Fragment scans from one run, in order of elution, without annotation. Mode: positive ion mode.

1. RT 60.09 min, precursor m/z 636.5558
idx	m/z (Th)	Relative intensity (%)
1	309.279	100
2	184.073	100
3	283.264	91
4	618.625	37
5	281.248	26
6	361.303	24
7	95.085	22
8	119.933	21
9	509.204	21
10	561.130	21
11	214.763	20
12	176.110	19
13	107.918	18
14	402.213	18
15	151.184	17
16	149.102	17
17	269.895	16

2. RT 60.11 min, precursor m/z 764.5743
idx	m/z (Th)	Relative intensity (%)
1	184.073	100
2	185.077	31
3	186.078	25
4	187.081	6
5	125.000	3
6	146.982	3
7	618.554	2
8	387.288	2
9	102.127	1
10	100.112	1
11	640.537	1

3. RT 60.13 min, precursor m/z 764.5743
idx	m/z (Th)	Relative intensity (%)
1	579.712	100
2	184.033	58
3	640.822	34
4	623.695	30
5	378.405	28
6	665.667	22
7	721.745	21
8	186.001	18
9	185.014	17
10	746.821	14
11	387.477	13
12	664.671	11
13	706.821	9
14	666.675	8
15	663.734	8
16	578.716	7
17	747.773	7
18	728.950	7

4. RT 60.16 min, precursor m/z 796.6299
idx	m/z (Th)	Relative intensity (%)
1	655.722	100
2	737.680	61
3	184.047	51
4	613.684	16
5	737.070	4
6	185.031	3
7	527.456	1
8	752.724	1

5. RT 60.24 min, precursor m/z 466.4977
idx	m/z (Th)	Relative intensity (%)
1	448.502	100
2	449.423	68
3	340.370	49
4	158.112	24
5	326.314	11
6	325.371	11
7	430.784	9
8	172.117	9
9	408.493	8
10	410.696	7
11	407.411	6
12	438.370	5
13	312.373	5
14	341.069	5
15	295.738	5
16	153.096	5
17	113.040	4
18	130.988	4

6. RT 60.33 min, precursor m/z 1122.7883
idx	m/z (Th)	Relative intensity (%)
1	1104.968	100
2	618.739	85
3	942.918	26
4	636.741	15
5	960.849	15
6	780.889	8
7	618.063	8
8	264.275	6
9	600.710	6
10	1104.330	6
11	798.811	5
12	1105.754	3
13	959.871	3
14	1098.893	2
15	834.771	2
16	808.670	1
17	711.103	1
18	861.720	1

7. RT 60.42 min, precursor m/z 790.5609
idx	m/z (Th)	Relative intensity (%)
1	184.073	100
2	185.077	24
3	186.078	13
4	125.000	8
5	167.980	5
6	441.237	4
7	506.263	3
8	747.486	2
9	120.966	2
10	463.221	2
11	164.009	2
12	329.243	2
13	187.082	2
14	185.990	2
15	327.228	2
16	443.253	1
17	649.516	1
18	98.984	1

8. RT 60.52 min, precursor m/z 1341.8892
idx	m/z (Th)	Relative intensity (%)
1	1324.128	100
2	1121.143	39
3	774.880	37
4	957.802	33
5	1058.308	27
6	776.660	24
7	1162.302	22
8	977.070	21
9	650.946	20
10	1241.073	19
11	1119.914	19
12	1282.064	19
13	855.759	17
14	634.832	17
15	1179.980	16
16	1287.896	15
17	744.771	14
18	685.588	14

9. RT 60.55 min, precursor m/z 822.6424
idx	m/z (Th)	Relative intensity (%)
1	681.726	100
2	763.666	66
3	184.016	60
4	639.678	19
5	185.065	4
6	762.788	2
7	682.390	2
8	186.024	1
9	518.316	1
10	804.989	1

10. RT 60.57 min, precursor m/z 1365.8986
idx	m/z (Th)	Relative intensity (%)
1	999.944	100
2	1161.988	85
3	998.953	60
4	997.951	42
5	1161.042	25
6	1000.972	23
7	1163.025	22
8	997.180	8
9	1159.925	8

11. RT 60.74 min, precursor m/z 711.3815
idx	m/z (Th)	Relative intensity (%)
1	337.385	100
2	694.639	29
3	340.034	23
4	694.029	21
5	564.746	13
6	586.691	11
7	587.701	9
8	692.956	9
9	565.733	6
10	666.700	6
11	665.705	3
12	654.658	3
13	563.759	2
14	692.059	2
15	655.736	2
16	675.795	2
17	336.014	2
18	653.854	2

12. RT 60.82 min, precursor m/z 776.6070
idx	m/z (Th)	Relative intensity (%)
1	184.074	100
2	185.077	23
3	733.514	14
4	186.078	7
5	164.008	5
6	635.538	4
7	652.601	4
8	776.612	3
9	146.982	2
10	651.592	2
11	613.557	2
12	465.239	2
13	120.966	2
14	414.275	1
15	125.000	1

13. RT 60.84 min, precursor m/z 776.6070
idx	m/z (Th)	Relative intensity (%)
1	183.960	100
2	392.283	52
3	733.607	24
4	184.927	24
5	591.714	22
6	652.670	18
7	385.297	17
8	651.701	17
9	758.798	10
10	186.059	9
11	635.752	5
12	732.814	3
13	390.391	3
14	414.286	2
15	653.607	2
16	650.838	2
17	759.646	2
18	758.061	2

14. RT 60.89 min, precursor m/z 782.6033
idx	m/z (Th)	Relative intensity (%)
1	390.309	100
2	391.312	69
3	184.074	63
4	389.306	53
5	599.500	34
6	146.982	25
7	723.489	23
8	393.296	17
9	577.519	14
10	392.292	12
11	394.298	9
12	295.319	4
13	294.315	3
14	95.085	3
15	121.101	3
16	93.070	2
17	135.117	2
18	119.086	2

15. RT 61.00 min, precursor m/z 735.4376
idx	m/z (Th)	Relative intensity (%)
1	379.393	100
2	184.017	92
3	361.389	43
4	718.490	25
5	322.007	25
6	184.999	7
7	717.629	7
8	611.647	5
9	589.632	3
10	594.639	2
11	716.637	2
12	263.304	1
13	265.289	1
14	291.325	1
15	377.742	1
16	496.464	1
17	193.132	1
18	165.200	1

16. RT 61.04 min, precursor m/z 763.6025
idx	m/z (Th)	Relative intensity (%)
1	184.074	100
2	294.316	20
3	185.077	12
4	295.319	4
5	125.000	3
6	186.078	1

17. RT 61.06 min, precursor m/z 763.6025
idx	m/z (Th)	Relative intensity (%)
1	184.003	100
2	294.321	15
3	185.003	13
4	295.299	4
5	185.961	3
6	639.596	2

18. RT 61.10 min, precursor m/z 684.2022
idx	m/z (Th)	Relative intensity (%)
1	341.018	100
2	359.029	99
3	355.070	77
4	221.085	47
5	429.089	45
6	149.045	34
7	225.043	34
8	285.010	24
9	281.051	18
10	239.095	18
11	400.985	17
12	299.062	16
13	475.004	8
14	223.064	7
15	266.999	7
16	418.995	6
17	207.033	6
18	167.055	6

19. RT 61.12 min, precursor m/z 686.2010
idx	m/z (Th)	Relative intensity (%)
1	361.026	100
2	343.015	99
3	359.029	96
4	341.017	94
5	357.068	77
6	221.084	70
7	355.070	70
8	149.045	66
9	431.087	58
10	360.029	56
11	225.043	54
12	342.018	52
13	356.071	39
14	285.010	29
15	239.095	29
16	429.089	25
17	430.090	23
18	223.080	22

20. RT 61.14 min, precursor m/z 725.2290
idx	m/z (Th)	Relative intensity (%)
1	601.642	100
2	666.578	73
3	600.625	57
4	364.304	43
5	627.679	29
6	707.717	21
7	681.621	16
8	361.333	15
9	365.301	14
10	579.664	14
11	706.704	13
12	669.662	12
13	425.437	9
14	664.762	8
15	708.644	8
16	184.052	8
17	599.979	7
18	682.684	6

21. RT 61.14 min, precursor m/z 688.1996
idx	m/z (Th)	Relative intensity (%)
1	361.026	100
2	343.016	96
3	357.068	74
4	221.085	51
5	149.045	46
6	431.087	40
7	363.024	40
8	362.026	39
9	345.014	37
10	360.029	37
11	344.016	37
12	359.033	36
13	433.086	36
14	223.081	36
15	358.068	34
16	225.044	34
17	341.018	33
18	342.018	32

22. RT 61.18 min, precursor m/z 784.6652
idx	m/z (Th)	Relative intensity (%)
1	184.073	100
2	146.982	19
3	601.516	16
4	725.506	15
5	579.534	10
6	264.268	5
7	125.000	2
8	600.505	1
9	391.310	1

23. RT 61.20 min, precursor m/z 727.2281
idx	m/z (Th)	Relative intensity (%)
1	683.618	100
2	684.744	42
3	602.713	20
4	667.732	17
5	668.758	14
6	414.422	11
7	669.798	10
8	709.764	9
9	628.889	8
10	585.636	6
11	586.770	6
12	708.859	5
13	563.718	5
14	164.032	5
15	603.788	4
16	601.816	4
17	610.676	3
18	666.768	3

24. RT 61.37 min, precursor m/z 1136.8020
idx	m/z (Th)	Relative intensity (%)
1	1118.834	100
2	632.690	63
3	956.814	19
4	974.745	9
5	794.774	8
6	650.666	7
7	264.328	4
8	812.853	3
9	614.692	3
10	1119.762	1

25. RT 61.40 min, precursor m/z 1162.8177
idx	m/z (Th)	Relative intensity (%)
1	1000.877	100
2	999.871	78
3	999.016	31
4	658.840	26
5	1144.844	19
6	1020.864	17
7	989.286	9
8	574.561	9
9	1034.303	8
10	627.625	8
11	669.984	8
12	1104.133	7
13	914.956	7
14	1145.483	7
15	1002.035	6
16	639.648	5
17	501.743	4
18	732.533	4

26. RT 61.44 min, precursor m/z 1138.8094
idx	m/z (Th)	Relative intensity (%)
1	1120.832	100
2	634.678	34
3	633.711	24
4	958.842	21
5	632.718	17
6	796.727	8
7	976.907	8
8	652.799	5
9	957.952	5
10	795.791	3
11	651.684	3
12	265.269	3
13	264.296	3
14	615.913	2
15	975.109	2
16	814.822	2
17	616.825	2
18	976.238	2

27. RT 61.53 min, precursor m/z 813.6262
idx	m/z (Th)	Relative intensity (%)
1	183.980	100
2	753.644	45
3	754.631	12
4	184.988	11
5	629.673	8
6	752.678	7
7	795.803	5
8	794.792	5
9	628.669	2
10	630.713	2
11	186.075	2
12	524.461	1
13	627.675	1
14	207.957	1
15	672.663	1

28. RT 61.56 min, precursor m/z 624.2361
idx	m/z (Th)	Relative intensity (%)
1	221.085	100
2	225.043	55
3	295.103	55
4	239.095	40
5	149.045	34
6	281.051	26
7	369.122	23
8	299.062	23
9	207.033	11
10	355.071	9
11	147.066	6
12	313.114	6
13	167.056	5
14	209.012	3
15	341.018	3
16	359.029	3
17	227.023	2
18	429.089	1

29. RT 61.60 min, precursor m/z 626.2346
idx	m/z (Th)	Relative intensity (%)
1	221.085	100
2	225.043	79
3	149.045	60
4	223.081	41
5	239.095	39
6	227.039	33
7	222.085	31
8	226.043	23
9	281.051	23
10	299.062	23
11	301.059	18
12	283.049	18
13	295.103	17
14	241.092	16
15	207.033	16
16	297.101	14
17	151.042	13
18	240.096	13

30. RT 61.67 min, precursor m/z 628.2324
idx	m/z (Th)	Relative intensity (%)
1	341.308	100
2	611.183	42
3	297.084	23
4	223.020	19
5	371.110	19
6	342.299	18
7	373.105	15
8	269.176	14
9	610.076	13
10	221.033	13
11	372.117	11
12	222.039	10
13	295.076	9
14	296.055	9
15	299.075	8
16	287.235	8
17	298.058	8
18	370.168	8

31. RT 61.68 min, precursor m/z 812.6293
idx	m/z (Th)	Relative intensity (%)
1	752.645	100
2	183.985	66
3	753.588	36
4	628.628	20
5	751.886	13
6	629.648	7
7	794.809	5
8	627.627	4
9	793.737	4
10	184.993	3
11	671.711	1
12	605.658	1
13	606.701	1

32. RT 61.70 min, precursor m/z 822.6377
idx	m/z (Th)	Relative intensity (%)
1	183.941	100
2	763.607	29
3	762.681	12
4	681.741	7
5	639.657	6
6	184.816	3
7	510.425	2
8	642.659	1
9	504.462	1

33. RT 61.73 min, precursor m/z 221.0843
idx	m/z (Th)	Relative intensity (%)
1	203.141	100
2	73.022	70
3	137.105	54
4	207.105	46
5	161.045	22
6	151.120	22
7	193.249	17
8	99.136	17
9	145.019	11
10	117.091	11
11	75.034	10
12	105.099	9
13	127.101	8
14	179.168	7
15	95.028	6

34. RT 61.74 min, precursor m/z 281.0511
idx	m/z (Th)	Relative intensity (%)
1	263.268	100
2	207.185	27
3	221.109	26
4	245.253	15
5	225.124	8
6	246.249	7
7	239.110	6
8	253.164	5
9	193.215	5
10	187.213	5
11	223.021	5
12	209.187	4
13	267.129	3
14	192.000	3
15	237.119	3
16	108.923	3
17	139.163	3
18	99.132	2

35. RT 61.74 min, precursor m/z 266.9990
idx	m/z (Th)	Relative intensity (%)
1	224.979	100
2	223.978	24

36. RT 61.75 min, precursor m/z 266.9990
idx	m/z (Th)	Relative intensity (%)
1	249.281	100
2	169.195	23
3	221.264	19
4	231.246	18
5	139.130	13
6	209.232	12
7	203.247	11
8	225.115	11
9	207.215	11
10	239.261	8
11	250.205	8
12	179.130	8
13	211.152	8
14	197.165	7
15	123.119	6
16	113.147	5
17	154.887	5
18	163.078	5

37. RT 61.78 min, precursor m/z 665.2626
idx	m/z (Th)	Relative intensity (%)
1	610.508	100
2	609.538	94
3	648.829	78
4	647.727	73
5	649.746	49
6	608.758	43
7	554.527	31
8	631.705	31
9	553.511	11
10	381.429	9
11	542.719	7
12	630.886	7
13	618.806	7
14	607.964	6
15	552.167	6
16	612.922	6
17	606.785	5
18	605.724	5

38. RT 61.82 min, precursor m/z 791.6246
idx	m/z (Th)	Relative intensity (%)
1	184.074	100
2	185.077	28
3	186.078	16
4	125.000	3
5	187.081	1

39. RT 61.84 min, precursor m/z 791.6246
idx	m/z (Th)	Relative intensity (%)
1	184.009	100
2	185.023	27
3	186.006	14
4	747.721	2
5	525.558	2
6	748.751	2
7	732.728	1
8	526.492	1
9	606.776	1
10	731.499	1

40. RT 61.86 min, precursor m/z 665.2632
idx	m/z (Th)	Relative intensity (%)
1	608.395	100
2	553.335	49
3	609.397	49
4	497.272	45
5	496.269	38
6	552.333	32
7	184.074	12
8	402.226	10
9	607.392	7
10	401.226	6
11	495.266	6
12	441.211	6
13	458.288	6
14	383.922	4
15	394.842	4
16	551.319	4
17	346.161	4
18	154.822	4

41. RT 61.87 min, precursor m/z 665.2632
idx	m/z (Th)	Relative intensity (%)
1	609.501	100
2	608.521	84
3	553.435	20
4	647.703	18
5	648.701	16
6	646.700	15
7	552.443	12
8	607.678	11
9	630.685	9
10	617.733	3
11	618.841	2
12	381.395	2
13	551.409	2
14	629.670	2
15	610.498	2
16	402.402	1
17	606.872	1
18	483.535	1

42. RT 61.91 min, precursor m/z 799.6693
idx	m/z (Th)	Relative intensity (%)
1	184.008	100
2	781.759	19
3	658.708	17
4	739.675	5
5	184.997	4
6	657.733	4
7	740.705	3
8	756.631	1
9	675.761	1

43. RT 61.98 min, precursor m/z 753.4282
idx	m/z (Th)	Relative intensity (%)
1	709.602	100
2	628.630	93
3	710.595	62
4	392.337	51
5	629.623	45
6	393.343	32
7	414.382	15
8	735.658	14
9	627.781	13
10	361.384	11
11	362.298	10
12	694.651	9
13	364.263	8
14	734.704	8
15	612.752	7
16	611.733	6
17	606.791	6
18	693.657	6

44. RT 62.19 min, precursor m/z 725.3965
idx	m/z (Th)	Relative intensity (%)
1	351.417	100
2	333.400	30
3	708.589	29
4	340.052	26
5	707.671	13
6	349.901	2
7	249.310	1
8	706.044	1
9	601.707	1

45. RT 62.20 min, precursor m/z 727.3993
idx	m/z (Th)	Relative intensity (%)
1	352.431	100
2	710.550	62
3	709.578	37
4	342.207	34
5	340.121	27
6	596.875	19
7	454.530	15
8	341.162	11
9	230.082	8
10	167.014	7
11	419.336	7
12	613.482	6
13	671.749	6
14	455.730	6
15	603.604	6
16	552.714	5
17	437.815	5
18	708.034	5

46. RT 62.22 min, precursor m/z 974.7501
idx	m/z (Th)	Relative intensity (%)
1	184.073	100
2	266.989	49
3	224.979	19
4	124.997	7
5	647.202	7
6	523.572	6
7	524.785	6
8	894.663	6
9	619.622	6
10	109.927	6
11	101.877	5

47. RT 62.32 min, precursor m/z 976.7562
idx	m/z (Th)	Relative intensity (%)
1	958.850	100
2	634.835	25
3	633.866	15
4	652.704	14
5	632.821	11
6	616.775	4
7	959.911	4
8	941.280	3
9	916.958	3
10	793.697	3
11	814.667	2
12	592.190	2
13	283.232	2
14	796.915	2
15	630.542	2
16	897.899	2
17	591.445	2
18	468.716	2

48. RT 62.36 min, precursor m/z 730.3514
idx	m/z (Th)	Relative intensity (%)
1	392.356	100
2	339.358	25
3	712.749	11
4	184.025	2
5	711.996	2
6	364.434	2
7	294.352	1

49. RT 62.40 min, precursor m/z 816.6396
idx	m/z (Th)	Relative intensity (%)
1	184.037	100
2	757.669	25
3	184.983	24
4	631.670	13
5	798.919	11
6	185.999	9
7	773.715	5
8	759.778	3
9	675.785	2
10	685.512	2
11	633.641	1
12	756.679	1
13	772.638	1
14	654.943	1
15	505.326	1

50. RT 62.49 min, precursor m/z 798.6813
idx	m/z (Th)	Relative intensity (%)
1	780.799	100
2	184.033	90
3	657.719	64
4	739.698	40
5	618.741	26
6	738.676	17
7	755.738	12
8	185.019	11
9	636.800	6
10	754.589	5
11	656.989	5
12	615.760	5
13	765.796	4
14	613.688	4
15	781.934	4
16	186.039	3
17	614.783	3
18	675.796	3

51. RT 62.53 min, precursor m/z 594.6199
idx	m/z (Th)	Relative intensity (%)
1	576.716	100
2	577.702	46
3	338.400	13
4	310.374	12
5	324.366	10
6	534.682	4
7	562.908	4

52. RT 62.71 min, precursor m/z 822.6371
idx	m/z (Th)	Relative intensity (%)
1	184.022	100
2	763.704	57
3	762.698	19
4	779.684	15
5	681.696	12
6	639.726	8
7	184.793	2
8	510.552	2
9	699.811	1
10	642.832	1
11	552.491	1

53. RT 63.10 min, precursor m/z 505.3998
idx	m/z (Th)	Relative intensity (%)
1	487.553	100
2	151.107	12
3	488.492	11
4	469.559	10
5	486.518	9
6	421.508	9
7	496.951	9
8	193.153	7
9	429.460	5
10	445.466	5
11	138.865	5
12	211.195	5
13	111.107	5
14	123.136	5
15	225.205	5
16	417.445	4
17	109.063	4
18	165.186	4

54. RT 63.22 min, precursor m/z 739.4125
idx	m/z (Th)	Relative intensity (%)
1	365.406	100
2	347.408	33
3	340.074	27
4	722.610	23
5	721.849	17
6	720.780	7
7	614.717	5
8	615.734	4
9	679.879	3
10	680.639	3
11	608.834	3
12	681.751	2
13	637.569	2
14	683.689	2
15	363.814	2
16	179.209	1
17	265.318	1
18	704.676	1

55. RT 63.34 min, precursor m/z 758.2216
idx	m/z (Th)	Relative intensity (%)
1	184.074	100
2	281.051	58
3	299.062	53
4	415.037	45
5	341.018	37
6	359.029	36
7	355.071	36
8	149.045	31
9	221.085	28
10	429.089	24
11	225.043	17
12	239.095	11
13	503.108	10
14	344.977	7
15	167.056	5
16	475.004	5
17	285.010	5
18	147.066	5

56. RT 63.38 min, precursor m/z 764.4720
idx	m/z (Th)	Relative intensity (%)
1	184.016	100
2	185.016	20
3	407.493	5
4	390.479	5
5	747.254	5
6	186.092	4
7	322.022	2
8	283.094	2
9	746.007	2
10	507.254	2
11	640.708	2
12	506.264	1
13	639.720	1
14	509.258	1
15	284.142	1
16	525.450	1
17	508.242	1

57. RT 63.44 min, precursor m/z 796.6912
idx	m/z (Th)	Relative intensity (%)
1	264.269	100
2	265.272	72
3	184.074	39
4	252.269	11
5	282.280	10
6	266.275	8
7	617.644	8
8	633.638	8
9	283.283	8
10	615.628	7
11	253.273	7
12	796.700	5
13	616.634	4
14	634.643	4
15	618.647	4
16	603.628	4
17	369.393	3
18	368.389	2

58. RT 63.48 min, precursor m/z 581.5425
idx	m/z (Th)	Relative intensity (%)
1	563.631	100
2	239.181	67
3	313.295	53
4	240.194	51
5	267.257	45
6	268.262	42
7	562.696	32
8	123.030	12
9	137.037	12
10	249.237	11
11	250.189	9
12	221.276	8
13	165.106	8
14	151.065	8
15	296.315	8
16	138.141	7
17	257.287	6
18	241.202	6

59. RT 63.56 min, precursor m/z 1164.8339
idx	m/z (Th)	Relative intensity (%)
1	1147.052	100
2	660.914	44
3	985.142	23
4	504.734	22
5	697.594	22
6	976.779	21
7	528.171	20
8	606.041	18
9	796.791	18
10	515.441	17
11	532.543	17
12	716.854	16
13	908.520	15
14	590.388	14
15	586.724	13
16	952.188	13
17	806.769	12
18	1083.326	12

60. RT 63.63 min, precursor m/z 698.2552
idx	m/z (Th)	Relative intensity (%)
1	221.085	100
2	225.043	75
3	149.045	56
4	281.052	39
5	239.095	39
6	299.062	35
7	295.104	30
8	207.033	14
9	369.122	12
10	355.071	11
11	167.056	9
12	147.066	9
13	209.012	5
14	313.114	4
15	227.023	3
16	359.029	2
17	341.018	2
18	285.010	2

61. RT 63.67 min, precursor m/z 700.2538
idx	m/z (Th)	Relative intensity (%)
1	221.085	100
2	225.043	90
3	149.045	80
4	239.095	40
5	281.052	35
6	299.062	33
7	223.081	33
8	227.040	29
9	222.085	28
10	226.044	24
11	301.059	21
12	283.049	21
13	207.033	18
14	151.042	15
15	282.052	15
16	300.063	14
17	167.056	14
18	147.066	13

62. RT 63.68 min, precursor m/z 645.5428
idx	m/z (Th)	Relative intensity (%)
1	644.595	100
2	645.608	47
3	645.531	30
4	644.323	1
5	644.372	1
6	644.421	1
7	644.272	1
8	645.809	1
9	644.710	1
10	644.224	1
11	645.908	1
12	644.818	1
13	645.854	1
14	644.076	1
15	644.867	1

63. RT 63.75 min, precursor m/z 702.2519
idx	m/z (Th)	Relative intensity (%)
1	221.085	100
2	149.045	87
3	223.081	81
4	225.043	69
5	227.040	67
6	222.085	43
7	239.095	41
8	151.042	39
9	297.100	37
10	241.092	35
11	301.059	35
12	283.049	34
13	226.043	33
14	295.104	22
15	281.051	22
16	299.062	21
17	240.096	19
18	224.082	19

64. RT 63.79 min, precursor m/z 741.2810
idx	m/z (Th)	Relative intensity (%)
1	681.590	100
2	723.795	97
3	682.551	93
4	722.909	45
5	565.725	38
6	372.426	33
7	593.682	32
8	698.714	31
9	551.432	29
10	616.661	26
11	503.697	25
12	697.604	24
13	467.441	23
14	658.764	20
15	338.324	20
16	475.433	18
17	683.826	17
18	732.936	17

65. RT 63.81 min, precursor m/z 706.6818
idx	m/z (Th)	Relative intensity (%)
1	183.999	100
2	648.689	87
3	630.694	76
4	580.443	47
5	688.851	43
6	579.407	21
7	689.752	19
8	565.696	16
9	601.587	14
10	409.436	12
11	407.357	9
12	687.848	8
13	454.333	7
14	647.360	7
15	671.769	6
16	649.347	5
17	646.529	4
18	650.684	4

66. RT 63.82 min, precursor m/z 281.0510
idx	m/z (Th)	Relative intensity (%)
1	263.238	100
2	264.237	21
3	245.146	18
4	221.129	13
5	211.167	13
6	183.150	12
7	235.206	11
8	207.131	10
9	205.171	7
10	123.062	7
11	249.064	6
12	109.124	6
13	113.128	6
14	222.197	6
15	239.081	4
16	176.131	4
17	223.167	4
18	203.058	4

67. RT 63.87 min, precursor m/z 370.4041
idx	m/z (Th)	Relative intensity (%)
1	282.315	100
2	283.304	81
3	300.320	64
4	352.422	52
5	284.326	6
6	353.343	1

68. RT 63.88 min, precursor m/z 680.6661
idx	m/z (Th)	Relative intensity (%)
1	383.316	100
2	381.298	57
3	575.500	53
4	454.426	48
5	407.315	47
6	662.646	39
7	202.940	34
8	155.860	33
9	341.816	31
10	533.205	31
11	191.831	29
12	407.776	29
13	431.745	29
14	261.823	28
15	196.177	28
16	126.838	27
17	643.436	25
18	215.220	25

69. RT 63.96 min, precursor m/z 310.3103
idx	m/z (Th)	Relative intensity (%)
1	292.262	100
2	293.276	70
3	275.263	37
4	268.235	28
5	177.137	25
6	265.311	23
7	222.188	21
8	251.181	21
9	180.117	18
10	267.154	16
11	97.046	14
12	282.310	13
13	140.167	12
14	181.060	11
15	109.046	11
16	165.052	10
17	215.110	9
18	173.108	9

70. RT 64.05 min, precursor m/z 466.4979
idx	m/z (Th)	Relative intensity (%)
1	448.542	100
2	449.517	78
3	407.317	19
4	340.691	17
5	436.726	10
6	123.099	10
7	392.456	9
8	229.201	9
9	458.988	8
10	364.326	8
11	187.048	8
12	285.247	7
13	299.352	7
14	347.706	6
15	434.719	6
16	450.313	6
17	430.742	6
18	258.945	5

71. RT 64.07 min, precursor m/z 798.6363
idx	m/z (Th)	Relative intensity (%)
1	184.012	100
2	739.628	30
3	738.654	13
4	657.694	10
5	615.678	6
6	185.052	5
7	635.786	4
8	780.870	4
9	755.802	4
10	780.087	3
11	763.771	3
12	613.724	2
13	754.835	2
14	765.656	2
15	614.724	2
16	634.867	1
17	591.646	1
18	737.748	1

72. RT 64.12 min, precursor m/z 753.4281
idx	m/z (Th)	Relative intensity (%)
1	379.414	100
2	361.383	34
3	736.338	24
4	340.023	23
5	378.136	3
6	734.823	2
7	277.344	1
8	291.363	1

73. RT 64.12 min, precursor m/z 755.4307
idx	m/z (Th)	Relative intensity (%)
1	379.363	100
2	381.410	88
3	380.424	54
4	738.498	41
5	342.064	27
6	340.093	20
7	737.875	20
8	362.365	15
9	341.067	10
10	737.107	9
11	711.593	7
12	695.601	6
13	696.547	6
14	265.304	5
15	698.664	5
16	736.051	4
17	378.382	4
18	291.361	4

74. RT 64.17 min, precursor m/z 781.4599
idx	m/z (Th)	Relative intensity (%)
1	721.565	100
2	392.338	91
3	722.584	76
4	737.599	63
5	393.302	36
6	738.741	35
7	389.317	28
8	763.705	28
9	390.334	25
10	420.294	21
11	762.704	20
12	184.021	17
13	640.662	16
14	639.672	15
15	597.581	14
16	413.497	11
17	421.450	10
18	746.767	7

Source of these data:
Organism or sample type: Homo sapiens
Mass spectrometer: LTQ Orbitrap Velos
Preparation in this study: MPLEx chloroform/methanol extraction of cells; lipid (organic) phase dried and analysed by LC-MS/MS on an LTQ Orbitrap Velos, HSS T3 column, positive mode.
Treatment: icMERS-CoV infection
Time: 0 h
Method: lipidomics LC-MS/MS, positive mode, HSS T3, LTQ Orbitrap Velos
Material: primary lung fibroblasts
Data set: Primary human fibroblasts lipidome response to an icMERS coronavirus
